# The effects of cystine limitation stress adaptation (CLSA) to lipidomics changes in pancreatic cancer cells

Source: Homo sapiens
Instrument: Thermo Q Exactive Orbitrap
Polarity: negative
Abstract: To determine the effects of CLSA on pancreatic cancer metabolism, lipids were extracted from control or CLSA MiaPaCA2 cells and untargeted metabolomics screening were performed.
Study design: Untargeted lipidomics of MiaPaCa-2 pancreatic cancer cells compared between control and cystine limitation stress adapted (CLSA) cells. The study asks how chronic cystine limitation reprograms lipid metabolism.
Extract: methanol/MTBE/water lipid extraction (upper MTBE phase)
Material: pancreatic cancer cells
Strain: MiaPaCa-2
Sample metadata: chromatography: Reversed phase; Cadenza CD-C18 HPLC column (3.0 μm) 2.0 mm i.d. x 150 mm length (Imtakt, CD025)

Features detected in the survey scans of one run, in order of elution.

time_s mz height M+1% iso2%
362 549.164 7.3e4 - -
362 437.024 6.4e4 - -
362 605.283 6.1e4 - -
365 462.300 4.2e5 26 -
365 457.318 8.2e4 - -
365 473.204 7.5e4 - -
365 191.947 6.5e4 - -
365 591.267 5.8e4 - -
368 373.239 2.5e5 - -
368 472.156 1.4e5 - -
368 426.295 1.3e5 - -
368 427.160 8.1e4 - -
368 567.267 7.3e4 - -
368 160.936 7.0e4 - -
368 194.083 6.6e4 - -
368 259.155 6.0e4 - -
370 305.161 1.2e5 - -
370 494.225 8.0e4 - -
370 561.220 7.5e4 - -
370 580.364 7.3e4 - -
370 517.191 6.7e4 - -
373 306.208 7.9e4 - -
373 551.271 6.7e4 - -
373 505.139 6.3e4 - -
373 574.276 5.9e4 - -
375 506.287 1.9e5 - -
375 537.368 1.6e5 - -
375 538.351 7.3e4 - -
375 264.934 6.4e4 - -
375 365.146 5.1e4 - -
377 344.281 2.3e5 - -
377 299.260 1.2e5 - -
377 429.214 6.1e4 - -
377 297.959 5.8e4 - -
377 415.123 5.1e4 - -
377 583.262 5.1e4 - -
380 464.315 5.1e5 24 -
380 299.223 7.2e4 - -
380 343.250 7.1e4 - -
380 269.140 5.8e4 - -
380 539.271 5.6e4 - -
380 216.014 4.9e4 - -
380 242.177 4.8e4 - -
382 297.244 2.9e5 21 -
382 461.166 8.0e4 - -
382 361.271 5.8e4 - -
382 339.009 5.2e4 - -
382 495.245 4.8e4 - -
384 434.167 6.8e4 - -
387 447.097 5.8e4 - -
387 425.376 5.7e4 - -
387 391.002 5.6e4 - -
387 158.055 5.6e4 - -
388 443.302 1.3e5 - -
388 299.150 1.1e5 - -
388 271.191 1.1e5 - -
388 496.204 8.5e4 - -
388 480.209 5.0e4 - -
391 227.202 2.5e5 - -
391 387.287 1.6e5 - -
391 156.982 1.4e5 - -
391 599.322 1.1e5 - -
391 489.144 6.6e4 - -
391 443.193 6.2e4 - -
391 533.169 5.5e4 - -
391 348.130 5.1e4 - -
394 370.297 5.9e5 22 -
394 327.127 3.3e5 - -
394 159.976 2.9e5 - -
394 273.207 1.4e5 - -
394 213.039 1.3e5 - -
394 421.209 1.2e5 - -
394 451.183 1.1e5 - -
394 336.255 9.2e4 - -
394 505.139 7.6e4 - -
394 293.125 7.0e4 - -
394 438.162 6.8e4 - -
394 349.187 6.7e4 - -
394 313.275 6.6e4 - -
394 346.125 6.3e4 - -
394 357.192 6.0e4 - -
394 449.167 5.6e4 - -
394 413.182 5.5e4 - -
394 246.107 5.1e4 - -
396 192.929 4.6e5 - -
396 249.978 3.4e5 - -
396 145.925 2.1e5 - -
396 207.932 2.0e5 - -
396 308.998 1.7e5 - -
396 194.925 1.4e5 - -
396 341.005 1.3e5 - -
396 231.124 1.3e5 - -
396 421.172 1.1e5 - -
396 276.992 1.1e5 - -
396 249.098 9.7e4 - -
396 290.133 9.6e4 - -
396 505.266 9.4e4 - -
396 337.030 9.1e4 - -
396 401.145 8.8e4 - -
396 328.135 7.8e4 - -
396 274.996 7.7e4 - -
396 297.135 7.6e4 - -
396 365.183 7.5e4 - -
396 450.198 7.0e4 - -
396 328.904 7.0e4 - -
396 519.208 6.8e4 - -
396 349.013 6.6e4 - -
396 455.014 6.6e4 - -
396 351.009 6.4e4 - -
396 274.138 6.4e4 - -
396 333.018 6.4e4 - -
396 468.173 6.3e4 - -
396 242.177 6.3e4 - -
396 257.006 6.1e4 - -
396 165.057 5.9e4 - -
396 311.223 5.9e4 - -
396 186.114 5.8e4 - -
396 349.114 5.7e4 - -
396 304.112 5.5e4 - -
396 472.883 5.4e4 - -
396 487.021 5.3e4 - -
396 313.166 5.2e4 - -
399 153.057 7.7e4 - -
399 563.236 7.4e4 - -
399 517.229 6.8e4 - -
399 254.939 4.8e4 - -
401 255.233 5.7e4 - -
401 583.262 4.8e4 - -
403 227.055 5.5e4 - -
403 471.333 4.9e4 - -
405 248.086 5.5e4 - -
405 258.038 5.5e4 - -
405 566.248 4.9e4 - -
407 150.057 4.8e4 - -
410 281.026 5.8e4 - -
410 168.990 5.8e4 - -
410 183.103 5.0e4 - -
411 450.300 8.4e4 - -
411 577.288 6.8e4 - -
411 492.210 6.0e4 - -
411 554.248 5.8e4 - -
411 332.922 5.5e4 - -
411 215.166 5.2e4 - -
414 398.141 9.2e4 - -
414 253.218 7.3e4 - -
416 349.239 1.9e5 - -
416 448.157 1.2e5 - -
416 213.000 7.8e4 - -
416 453.198 5.9e4 - -
418 425.291 1.2e5 - -
418 563.236 7.8e4 - -
418 357.119 6.5e4 - -
419 568.364 8.2e4 - -
419 464.178 8.1e4 - -
419 538.352 5.6e4 - -
419 491.250 5.5e4 - -
419 227.974 5.2e4 - -
419 408.197 4.8e4 - -
421 381.338 7.9e4 - -
421 285.244 6.9e4 - -
421 450.162 6.4e4 - -
421 470.188 5.8e4 - -
421 434.167 5.0e4 - -
421 306.128 5.0e4 - -
421 166.052 4.9e4 - -
423 451.307 3.9e5 28 -
423 468.297 7.3e4 - -
423 269.176 6.1e4 - -
423 216.014 5.6e4 - -
423 395.193 5.5e4 - -
426 160.936 6.7e4 - -
426 383.016 5.2e4 - -
428 379.061 6.1e4 - -
428 424.147 5.6e4 - -
428 339.009 5.3e4 - -
430 621.279 6.3e4 - -
430 271.155 5.3e4 - -
432 505.266 9.0e4 - -
432 515.214 5.0e4 - -
432 609.279 4.8e4 - -
434 591.267 5.3e4 - -
434 369.156 5.3e4 - -
434 535.276 5.2e4 - -
434 457.171 4.8e4 - -
437 344.245 2.9e5 19 -
437 375.255 1.3e5 - -
437 274.101 1.2e5 - -
437 241.997 7.9e4 - -
437 531.245 7.6e4 - -
437 211.135 6.7e4 - -
437 419.302 6.7e4 - -
437 461.166 6.5e4 - -
437 538.253 6.3e4 - -
437 443.302 6.2e4 - -
437 501.197 5.9e4 - -
437 405.141 5.1e4 - -
440 189.041 1.0e5 - -
440 390.250 9.9e4 - -
440 496.204 9.1e4 - -
440 487.181 8.1e4 - -
440 299.187 7.3e4 - -
440 508.204 6.6e4 - -
440 498.220 6.4e4 - -
440 323.135 6.1e4 - -
440 549.218 5.5e4 - -
442 255.124 9.4e4 - -
442 521.224 9.1e4 - -
442 213.016 9.0e4 - -
442 378.919 8.8e4 - -
442 420.152 8.6e4 - -
442 255.197 8.5e4 - -
442 341.125 7.6e4 - -
442 323.091 7.4e4 - -
442 371.097 7.2e4 - -
442 159.008 7.1e4 - -
442 563.272 6.8e4 - -
442 232.091 6.7e4 - -
442 577.251 6.6e4 - -
442 511.240 6.6e4 - -
442 561.257 6.2e4 - -
442 175.960 6.1e4 - -
442 381.133 5.8e4 - -
442 299.259 5.8e4 - -
444 392.266 3.3e5 22 -
444 176.844 7.0e4 - -
444 399.167 6.5e4 - -
444 215.166 6.3e4 - -
446 443.263 1.7e5 - -
446 403.268 1.6e5 - -
446 276.035 1.0e5 - -
446 444.973 9.7e4 - -
446 595.299 8.7e4 - -
446 194.083 7.8e4 - -
446 275.077 7.4e4 - -
446 191.014 6.9e4 - -
448 474.193 2.2e5 - -
448 376.171 7.2e4 - -
448 362.155 7.1e4 - -
451 297.244 2.4e5 - -
451 223.020 1.2e5 - -
451 225.000 8.7e4 - -
451 507.245 8.6e4 - -
451 440.178 7.5e4 - -
451 402.007 6.5e4 - -
453 480.310 1.7e5 - -
453 304.112 6.9e4 - -
455 480.346 3.7e5 30 -
455 420.197 9.3e4 - -
455 371.172 8.1e4 - -
455 343.249 6.0e4 - -
457 457.318 1.1e5 - -
457 603.267 7.2e4 - -
457 349.014 6.7e4 - -
457 315.182 6.4e4 - -
457 417.140 6.3e4 - -
457 433.013 5.4e4 - -
460 279.233 1.4e5 - -
460 503.176 9.4e4 - -
460 325.239 8.1e4 - -
463 393.259 3.0e5 13 -
463 436.182 1.4e5 - -
463 220.969 1.4e5 - -
463 357.156 1.3e5 - -
463 519.245 1.2e5 - -
463 405.017 1.0e5 - -
463 593.283 1.0e5 - -
463 429.177 8.9e4 - -
463 343.177 8.3e4 - -
465 469.279 3.1e5 33 -
465 429.284 2.5e5 - -
465 203.057 2.0e5 - -
465 594.379 1.9e5 27 -
465 229.072 1.8e5 - -
465 500.209 1.7e5 53 -
465 515.359 1.3e5 - -
465 230.987 1.2e5 - -
465 501.344 1.2e5 - -
465 377.182 1.1e5 - -
465 510.220 1.1e5 - -
465 271.082 1.1e5 - -
465 547.240 1.0e5 - -
465 375.203 1.0e5 - -
465 361.187 9.8e4 - -
465 531.208 9.8e4 - -
465 387.027 9.6e4 - -
465 410.168 9.1e4 - -
465 575.272 8.9e4 - -
465 447.097 8.4e4 - -
465 451.219 8.3e4 - -
465 288.117 4.9e4 - -
467 407.157 1.1e5 - -
467 331.104 8.5e4 - -
467 297.959 6.4e4 - -
469 241.072 1.4e5 - -
469 287.150 1.1e5 - -
469 365.182 1.0e5 - -
469 507.209 1.0e5 - -
469 607.298 9.9e4 - -
469 297.135 9.5e4 - -
469 260.122 8.9e4 - -
469 636.353 8.7e4 - -
469 323.135 7.8e4 - -
469 443.193 7.6e4 - -
469 447.150 7.6e4 - -
469 247.119 7.2e4 - -
473 185.046 1.6e5 - -
473 421.172 1.5e5 - -
473 465.235 1.3e5 - -
473 231.051 1.1e5 - -
473 394.977 1.1e5 - -
473 635.294 7.4e4 - -
473 373.113 6.7e4 - -
473 379.198 6.6e4 - -
475 160.975 1.4e5 - -
475 189.922 1.4e5 - -
475 494.225 1.1e5 - -
475 174.050 1.0e5 - -
475 459.224 1.0e5 - -
475 263.077 9.3e4 - -
475 357.119 8.2e4 - -
475 257.067 7.1e4 - -
475 293.125 6.4e4 - -
475 158.971 5.0e4 - -
477 403.268 1.6e5 - -
477 405.265 1.5e5 - -
477 445.209 1.0e5 - -
477 466.194 1.0e5 - -
477 255.026 9.6e4 - -
477 405.214 9.1e4 - -
477 341.124 8.8e4 - -
477 277.129 8.1e4 - -
477 555.267 8.0e4 - -
477 419.229 7.8e4 - -
477 623.296 6.9e4 - -
477 498.220 6.6e4 - -
477 221.067 6.6e4 - -
477 306.128 6.4e4 - -
480 385.151 9.5e4 - -
480 464.178 8.9e4 - -
480 551.271 8.5e4 - -
480 505.138 7.9e4 - -
480 313.166 7.1e4 - -
480 475.128 7.0e4 - -
480 165.020 6.9e4 - -
480 667.535 6.4e4 - -
480 551.234 6.3e4 - -
482 365.247 2.6e5 - -
482 145.925 1.4e5 - -
482 526.215 1.0e5 - -
482 452.315 8.7e4 - -
482 417.214 8.5e4 - -
482 415.162 7.3e4 - -
482 369.301 6.5e4 - -
482 425.159 6.3e4 - -
485 159.977 5.2e5 13 -
485 156.982 2.4e5 - -
485 443.302 2.3e5 - -
485 373.187 1.6e5 - -
485 535.240 1.5e5 - -
485 419.156 1.1e5 - -
485 285.244 1.1e5 - -
485 375.130 1.0e5 - -
485 253.108 9.3e4 - -
485 367.244 8.6e4 - -
485 258.106 6.8e4 - -
485 408.196 6.7e4 - -
485 141.093 6.1e4 - -
485 300.117 4.8e4 - -
487 313.239 2.9e5 - -
487 431.229 1.0e5 - -
487 473.203 9.3e4 - -
487 290.133 9.1e4 - -
487 180.990 8.4e4 - -
487 428.188 8.3e4 - -
487 225.077 7.8e4 - -
487 255.161 7.7e4 - -
487 605.283 7.5e4 - -
487 150.057 7.0e4 - -
487 216.014 6.9e4 - -
487 333.019 6.2e4 - -
487 607.207 5.7e4 - -
490 391.289 1.1e5 - -
490 394.136 9.1e4 - -
490 480.209 8.4e4 - -
490 269.176 7.3e4 - -
490 579.304 6.5e4 - -
492 260.916 1.2e5 - -
492 207.932 1.2e5 - -
492 461.240 1.1e5 - -
492 250.145 1.0e5 - -
492 450.199 9.1e4 - -
492 402.007 6.4e4 - -
492 258.038 5.9e4 - -
494 489.198 9.4e4 - -
494 285.207 7.9e4 - -
494 314.242 7.5e4 - -
494 469.279 7.4e4 - -
494 249.098 7.1e4 - -
494 563.236 7.0e4 - -
494 472.883 6.8e4 - -
